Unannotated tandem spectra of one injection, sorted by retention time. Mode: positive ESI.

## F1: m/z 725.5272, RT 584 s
above 50% of base peak:
722.550; 723.055; 725.532
10-50%:
173.154; 381.110; 723.554
below 10%:
95.087; 174.161; 231.196; 269.724; 337.105; 365.132; 714.039; 714.539; 715.047; 721.308; 721.529; 722.312

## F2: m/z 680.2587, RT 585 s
above 50% of base peak:
365.134
10-50%:
337.103; 338.107; 366.137
below 10%:
339.111; 367.139; 677.533

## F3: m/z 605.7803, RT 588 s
above 50% of base peak:
365.134; 605.778
10-50%:
173.155; 233.173; 261.109; 267.159; 315.001; 324.859; 337.091; 366.142; 405.323; 429.284; 478.004; 589.943; 598.134; 603.481; 603.791; 604.122

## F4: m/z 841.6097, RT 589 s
above 50% of base peak:
838.633; 839.140; 841.616
10-50%:
117.090; 173.152; 233.172; 830.612; 839.638
below 10%:
115.082; 115.110; 118.093; 174.160; 226.967; 231.191; 283.147; 337.103; 830.123; 838.399

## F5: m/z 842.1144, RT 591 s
above 50% of base peak:
838.640; 839.136; 839.643
10-50%:
115.108; 173.153; 175.128; 226.943; 233.174; 337.104; 338.106; 354.805; 365.135; 366.137; 381.102; 503.351; 700.777; 840.150; 842.119

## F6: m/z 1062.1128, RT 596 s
above 50% of base peak:
141.112
10-50%:
112.086; 142.116
below 10%:
107.052; 220.121; 285.187; 306.099; 324.182; 343.104; 450.797; 641.192; 756.909; 815.573; 824.603; 849.648; 870.732; 946.985; 988.464

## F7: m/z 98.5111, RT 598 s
above 50% of base peak:
98.511
10-50%:
88.508; 89.506
below 10%:
90.007; 92.279

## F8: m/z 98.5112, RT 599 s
above 50% of base peak:
90.008; 95.969

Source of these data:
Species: Homo sapiens
MS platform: maXis
Preparation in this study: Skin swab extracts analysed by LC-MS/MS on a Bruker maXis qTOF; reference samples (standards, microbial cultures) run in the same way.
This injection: material: skin swab
Data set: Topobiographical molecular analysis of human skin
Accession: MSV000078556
